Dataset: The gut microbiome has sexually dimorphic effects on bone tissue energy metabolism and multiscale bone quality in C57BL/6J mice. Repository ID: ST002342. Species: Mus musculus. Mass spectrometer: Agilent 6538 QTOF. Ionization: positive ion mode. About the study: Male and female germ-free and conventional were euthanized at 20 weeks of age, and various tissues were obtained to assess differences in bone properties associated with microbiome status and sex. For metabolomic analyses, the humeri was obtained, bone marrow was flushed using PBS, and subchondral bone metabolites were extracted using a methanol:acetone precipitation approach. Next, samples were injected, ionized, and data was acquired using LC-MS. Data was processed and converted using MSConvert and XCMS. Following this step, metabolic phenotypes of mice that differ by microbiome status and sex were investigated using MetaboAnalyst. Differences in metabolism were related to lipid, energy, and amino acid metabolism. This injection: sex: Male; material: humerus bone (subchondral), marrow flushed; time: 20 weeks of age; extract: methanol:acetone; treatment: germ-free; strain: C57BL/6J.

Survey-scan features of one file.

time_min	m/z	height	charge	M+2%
0.17	107.070	3.7e3	-	-
0.17	437.183	2.5e3	-	-
0.17	284.326	2.3e3	-	-
0.17	227.950	1.5e3	-	-
0.17	366.956	1.2e3	-	-
0.19	319.145	4.0e3	-	-
0.19	566.880	3.9e3	-	-
0.19	291.116	3.2e3	-	-
0.19	104.104	2.8e3	-	-
0.19	167.152	2.6e3	-	-
0.19	146.978	1.8e3	-	-
0.19	269.991	1.7e3	-	-
0.19	260.044	1.3e3	-	-
0.21	131.959	3.8e3	-	-
0.21	289.119	2.4e3	-	-
0.21	289.155	1.9e3	-	-
0.21	113.105	1.9e3	-	-
0.21	158.013	1.5e3	-	-
0.21	329.100	1.3e3	-	-
0.21	104.012	1.2e3	-	-
0.24	270.969	4.0e3	-	-
0.24	312.033	2.4e3	-	-
0.24	213.139	1.6e3	-	-
0.24	146.999	1.6e3	-	-
0.24	161.101	9.6e2	-	-
0.26	107.965	4.6e3	-	-
0.26	215.119	2.2e3	-	-
0.26	176.035	1.9e3	-	-
0.28	144.977	4.9e3	-	-
0.28	634.865	3.8e3	-	-
0.28	243.936	2.8e3	-	-
0.28	227.158	2.3e3	-	-
0.28	389.243	2.0e3	-	-
0.28	369.252	1.6e3	-	-
0.30	217.097	7.2e3	-	-
0.30	184.977	6.9e3	-	-
0.30	430.908	6.2e3	-	-
0.30	298.965	3.7e3	-	-
0.30	151.126	3.0e3	-	-
0.30	291.110	2.5e3	-	-
0.30	315.187	2.0e3	-	-
0.30	315.088	1.5e3	-	-
0.30	240.224	1.4e3	-	-
0.33	135.102	2.7e3	-	-
0.33	203.026	2.1e3	-	-
0.33	254.244	1.5e3	-	-
0.35	121.086	6.6e3	-	-
0.35	134.093	6.0e3	-	-
0.35	175.030	4.6e3	-	-
0.35	164.139	3.0e3	-	-
0.35	104.958	2.6e3	-	-
0.35	298.022	2.4e3	-	-
0.35	128.140	1.9e3	-	-
0.37	106.062	2.4e3	-	-
0.37	178.154	1.6e3	-	-
0.37	245.133	1.2e3	-	-
0.40	362.924	6.9e3	-	-
0.40	355.141	2.6e3	-	-
0.40	165.009	1.9e3	-	-
0.40	133.956	1.8e3	-	-
0.42	305.154	4.5e3	-	-
0.42	120.983	4.4e3	-	-
0.42	270.975	3.8e3	-	-
0.42	242.922	1.6e3	-	-
0.42	240.171	1.5e3	-	-
0.42	136.045	1.4e3	-	-
0.42	974.803	1.2e3	-	-
0.42	158.018	1.1e3	-	-
0.44	125.087	5.2e3	-	-
0.44	177.010	1.3e3	-	-
0.44	231.090	1.1e3	-	-
0.46	498.899	3.2e3	-	-
0.46	111.088	3.0e3	-	-
0.46	213.007	2.8e3	-	-
0.46	331.204	1.9e3	-	-
0.46	203.061	1.8e3	-	-
0.46	317.116	1.6e3	-	-
0.49	217.103	6.3e3	-	-
0.49	176.062	5.5e3	-	-
0.49	162.047	5.5e3	-	-
0.49	268.958	2.5e3	-	-
0.49	190.039	2.5e3	-	-
0.49	126.969	2.3e3	-	-
0.49	123.154	1.8e3	-	-
0.49	241.039	1.6e3	-	-
0.51	231.058	4.5e3	-	-
0.51	139.121	3.5e3	-	-
0.51	217.041	2.1e3	-	-
0.51	191.024	1.8e3	-	-
0.51	267.090	1.5e3	-	-
0.51	174.143	1.1e3	-	-
0.53	291.116	2.8e3	-	-
0.53	431.060	2.2e3	-	-
0.53	151.130	2.2e3	-	-
0.55	134.016	4.5e3	-	-
0.58	245.095	3.3e3	-	-
0.58	189.010	2.1e3	-	-
0.58	215.139	1.6e3	-	-
0.58	149.115	1.5e3	-	-
0.58	447.283	1.2e3	-	-
0.60	118.120	4.8e3	-	-
0.60	215.124	1.8e3	-	-
0.60	437.183	1.4e3	-	-
0.60	230.979	1.1e3	-	-
0.62	162.012	2.6e3	-	-
0.62	146.978	2.3e3	-	-
0.62	702.859	1.9e3	-	-
0.62	174.993	1.4e3	-	-
0.62	260.044	1.4e3	-	-
0.62	333.144	1.3e3	-	-
0.62	267.113	1.2e3	-	-
0.62	303.135	1.2e3	-	-
0.64	362.917	4.8e3	-	-
0.64	255.054	3.6e3	-	-
0.64	369.258	1.8e3	-	-
0.64	297.164	1.6e3	-	-
0.64	252.965	1.6e3	-	-
0.64	174.010	1.4e3	-	-
0.64	273.160	1.3e3	-	-
0.67	204.058	2.7e3	-	-
0.67	213.144	1.9e3	-	-
0.67	133.980	1.6e3	-	-
0.67	338.958	1.2e3	-	-
0.69	188.026	2.8e3	-	-
0.69	226.210	1.6e3	-	-
0.69	320.949	1.3e3	-	-
0.71	214.136	6.6e3	-	-
0.71	295.147	3.1e3	-	-
0.71	233.072	2.3e3	-	-
0.71	215.119	2.2e3	-	-
0.71	323.039	1.5e3	-	-
0.71	332.325	1.4e3	-	-
0.71	268.257	1.3e3	-	-
0.71	434.939	9.6e2	-	-
0.74	151.126	2.4e3	-	-
0.76	198.125	2.9e3	-	-
0.76	160.031	2.8e3	-	-
0.76	288.150	2.4e3	-	-
0.76	147.087	1.6e3	-	-
0.80	192.155	2.2e3	-	-
0.89	397.195	4.5e3	-	-
1.85	279.078	5.9e3	-	-
1.92	160.132	7.0e3	-	-
1.98	329.043	7.0e3	-	-
2.05	261.515	7.2e3	-	-
2.08	528.966	6.8e3	-	-
2.10	956.641	7.0e3	-	-
2.17	279.078	6.4e3	-	-
2.19	305.355	7.1e3	-	-
2.21	905.512	6.4e3	-	-
2.23	305.458	5.6e3	-	-
2.26	265.065	7.1e3	-	-
2.28	130.155	7.1e3	-	-
2.28	305.428	6.7e3	-	-
2.28	529.294	6.7e3	-	-
2.30	104.321	6.6e3	-	-
2.30	303.959	6.3e3	-	-
2.30	243.079	6.0e3	-	-
2.32	991.606	6.6e3	-	-
2.32	104.353	5.9e3	-	-
2.37	511.830	6.1e3	-	-
2.39	216.918	5.9e3	-	-
2.44	551.305	6.9e3	-	-
2.44	315.156	6.6e3	-	-
2.44	489.813	6.4e3	-	-
2.46	885.563	5.6e3	-	-
2.48	617.850	7.0e3	-	-
2.48	566.855	6.5e3	-	-
2.48	770.812	6.0e3	-	-
2.51	105.150	5.4e3	-	-
2.53	702.831	5.7e3	-	-
2.53	753.826	5.1e3	-	-
2.53	104.449	5.0e3	-	-
2.57	600.860	6.9e3	-	-
2.57	379.913	6.7e3	-	-
2.57	123.939	6.4e3	-	-
2.57	104.388	5.9e3	-	-
2.60	216.918	6.8e3	-	-
2.62	430.908	6.3e3	-	-
2.67	262.196	5.6e3	-	-
2.67	206.170	5.5e3	-	-
2.67	531.296	5.4e3	-	-
2.76	554.364	6.0e3	-	-
2.82	120.017	6.1e3	-	-
2.87	377.146	6.0e3	-	-
2.96	234.934	7.0e3	-	-
3.01	147.087	6.0e3	-	-
3.03	266.068	6.5e3	-	-
3.03	130.155	6.2e3	-	-
3.05	993.567	5.3e3	-	-
3.07	627.317	5.8e3	-	-
3.12	520.815	6.1e3	-	-
3.12	104.246	4.5e3	-	-
3.14	563.853	5.1e3	-	-
3.16	449.021	7.1e3	-	-
3.16	364.164	6.8e3	-	-
3.19	573.340	6.0e3	-	-
3.21	606.380	6.2e3	-	-
3.26	151.126	5.1e3	-	-
3.28	262.196	7.0e3	-	-
3.35	259.909	4.6e3	-	-
3.37	243.936	5.4e3	-	-
3.37	103.998	4.0e3	-	-
3.41	620.402	4.5e3	-	-
3.41	611.323	3.5e3	-	-
3.46	217.051	6.6e3	-	-
3.46	603.335	5.7e3	-	-
3.46	430.908	5.1e3	-	-
3.48	328.059	6.5e3	-	-
3.48	581.321	5.3e3	-	-
3.48	135.102	5.1e3	-	-
3.51	258.896	7.2e3	-	-
3.51	567.327	5.3e3	-	-
3.51	650.905	5.1e3	-	-
3.51	352.897	4.4e3	-	-
3.53	174.934	5.8e3	-	-
3.53	446.879	5.6e3	-	-
3.53	378.897	5.2e3	-	-
3.53	556.856	4.2e3	-	-
3.55	580.315	6.5e3	-	-
3.55	200.950	5.9e3	-	-
3.55	453.209	4.4e3	-	-
3.57	564.845	4.4e3	-	-
3.60	107.070	6.8e3	-	-
3.60	218.915	6.3e3	-	-
3.60	106.062	5.9e3	-	-
3.62	206.890	6.7e3	-	-
3.62	627.265	6.5e3	-	-
3.62	610.352	4.5e3	-	-
3.62	642.415	4.2e3	-	-
3.64	222.864	4.8e3	-	-
3.69	439.032	5.5e3	-	-
3.69	609.304	3.9e3	-	-
3.71	256.812	3.8e3	-	-
3.73	104.620	5.3e3	-	-
3.73	625.272	4.3e3	-	-
3.76	104.548	7.1e3	-	-
3.76	116.887	5.6e3	-	-
3.76	104.644	4.6e3	-	-
3.76	105.179	3.0e3	-	-
3.78	188.031	7.0e3	-	-
3.78	238.836	4.1e3	-	-
3.78	104.741	3.6e3	-	-
3.78	104.958	3.4e3	-	-
3.82	1169.666	3.2e3	-	-
3.85	604.318	5.7e3	-	-
3.85	672.419	4.5e3	-	-
3.87	318.157	7.0e3	-	-
3.87	681.323	6.2e3	-	-
3.87	184.089	5.4e3	-	-
3.87	104.598	4.6e3	-	-
3.87	671.292	3.8e3	-	-
3.87	240.834	3.2e3	-	-
3.89	697.292	5.1e3	-	-
3.89	250.862	5.0e3	-	-
3.89	229.149	4.2e3	-	-
3.91	234.891	5.1e3	-	-
3.94	264.839	6.3e3	-	-
3.94	226.948	5.9e3	-	-
3.96	258.896	5.0e3	-	-
3.96	261.128	4.0e3	-	-
3.96	266.193	3.7e3	-	-
3.96	640.354	3.2e3	-	-
3.98	653.330	6.8e3	-	-
3.98	121.102	4.2e3	-	-
4.00	332.179	5.9e3	-	-
4.03	616.355	6.3e3	2	-
4.03	624.341	4.2e3	-	-
4.03	130.155	4.2e3	-	-
4.05	226.158	5.3e3	-	-
4.10	374.934	6.7e3	-	-
4.10	486.003	5.9e3	-	-
4.10	301.049	5.7e3	-	-
4.10	470.028	4.9e3	-	-
4.10	406.881	4.8e3	-	-
4.10	553.881	3.8e3	-	-
4.12	512.097	6.7e3	-	-
4.12	537.906	6.5e3	-	-
4.12	464.015	5.8e3	-	-
4.12	160.127	5.2e3	-	-
4.12	441.988	5.0e3	-	-
4.12	789.911	4.7e3	-	-
4.14	294.997	7.2e3	-	-
4.14	384.967	6.0e3	-	-
4.14	226.152	4.7e3	-	-
4.14	528.071	4.2e3	-	-
4.14	104.492	3.7e3	-	-
4.16	392.909	4.8e3	-	-
4.19	111.088	4.2e3	-	-
4.21	632.869	5.4e3	-	-
4.25	305.957	6.9e3	-	-
4.25	226.158	5.5e3	-	-
4.25	646.352	5.1e3	-	-
4.25	724.431	5.0e3	-	-
4.25	382.079	4.1e3	-	-
4.25	104.591	2.7e3	-	-
4.28	105.150	4.2e3	-	-
4.28	104.577	2.6e3	-	-
4.30	311.898	3.8e3	-	-
4.32	130.155	3.7e3	-	-
4.35	135.102	3.5e3	-	-
4.37	626.942	5.2e3	-	-
4.37	176.141	4.8e3	-	-
4.37	106.062	4.2e3	-	-
4.37	642.918	4.1e3	-	-
4.37	327.877	4.1e3	-	-
4.37	620.870	3.9e3	-	-
4.37	484.899	3.8e3	-	-
4.37	468.928	3.4e3	-	-
4.37	186.960	3.2e3	-	-
4.37	511.893	3.2e3	-	-
4.39	350.920	6.3e3	-	-
4.39	724.459	5.2e3	-	-
4.41	107.070	6.4e3	-	-
4.41	104.495	3.5e3	-	-
4.44	269.917	5.9e3	-	-
4.44	285.888	4.3e3	-	-
4.44	541.866	3.7e3	-	-
4.46	668.367	6.4e3	-	-
4.48	353.877	6.2e3	-	-
4.48	746.444	4.6e3	-	-
4.48	151.126	4.0e3	-	-
4.48	264.839	3.8e3	-	-
4.50	169.168	7.0e3	-	-
4.53	104.428	6.5e3	-	-
4.55	209.983	6.9e3	-	-
4.55	327.984	6.5e3	-	-
4.55	104.481	6.4e3	-	-
4.55	141.134	6.3e3	-	-
4.57	684.886	4.4e3	-	-
4.60	194.010	7.2e3	-	-
4.62	323.033	6.6e3	-	-
4.62	112.046	6.1e3	-	-
4.73	774.534	6.6e3	-	-
4.75	706.395	6.9e3	2	-
4.75	770.503	6.7e3	-	-
4.75	114.088	6.1e3	-	-
4.75	132.167	4.2e3	-	-
4.80	836.509	4.4e3	-	-
4.82	812.513	6.5e3	-	-
4.82	113.105	4.7e3	-	-
4.82	217.103	4.4e3	-	-
4.84	378.207	7.1e3	-	-
4.84	240.241	4.5e3	-	-
4.87	422.189	6.4e3	-	-
4.89	230.155	5.6e3	-	-
4.91	288.068	4.7e3	-	-
4.94	347.287	7.2e3	-	-
4.94	212.140	6.1e3	-	-
4.94	271.960	5.5e3	-	-
4.94	728.406	4.8e3	-	-
4.94	206.125	4.7e3	-	-
4.96	201.231	5.5e3	-	-
4.96	366.104	5.3e3	-	-
4.96	148.000	4.9e3	-	-
4.96	145.166	4.7e3	-	-
4.96	339.015	3.7e3	-	-
4.98	383.038	7.2e3	-	-
4.98	420.989	6.5e3	-	-
4.98	245.950	5.7e3	-	-
4.98	141.134	5.7e3	-	-
5.00	123.135	6.4e3	-	-
5.00	486.317	4.7e3	-	-
5.03	176.035	3.9e3	-	-
5.03	123.154	3.4e3	-	-
5.05	130.084	6.9e3	-	-
5.05	355.043	6.6e3	-	-
5.05	226.152	4.3e3	-	-
5.05	138.150	3.2e3	-	-
5.05	120.002	2.7e3	-	-
5.05	721.551	2.3e3	-	-
5.07	195.972	5.1e3	-	-
5.07	124.380	3.7e3	-	-
5.07	124.415	3.2e3	-	-
5.12	132.099	5.2e3	-	-
5.12	856.536	4.7e3	-	-
5.12	124.346	3.9e3	-	-
5.12	436.711	3.8e3	-	-
5.12	124.392	3.7e3	-	-
5.12	742.430	3.1e3	-	-
5.14	160.132	4.5e3	-	-
5.16	124.253	5.0e3	-	-
5.16	332.034	4.7e3	-	-
5.19	348.007	4.1e3	-	-
5.19	834.519	3.8e3	1	-
5.21	409.276	4.0e3	-	-
5.23	858.515	6.3e3	1	-
5.23	880.498	2.7e3	-	-
5.23	371.320	2.6e3	-	-
5.23	124.474	2.3e3	-	-
5.25	554.282	7.1e3	-	-
5.25	381.243	6.4e3	-	-
5.25	310.052	4.3e3	-	-
5.25	840.563	3.0e3	-	-
5.25	171.182	2.5e3	-	-
5.28	199.985	6.5e3	-	-
5.28	365.273	5.3e3	-	-
5.28	178.006	3.5e3	-	-
5.28	240.235	3.1e3	-	-
5.28	198.125	2.2e3	-	-
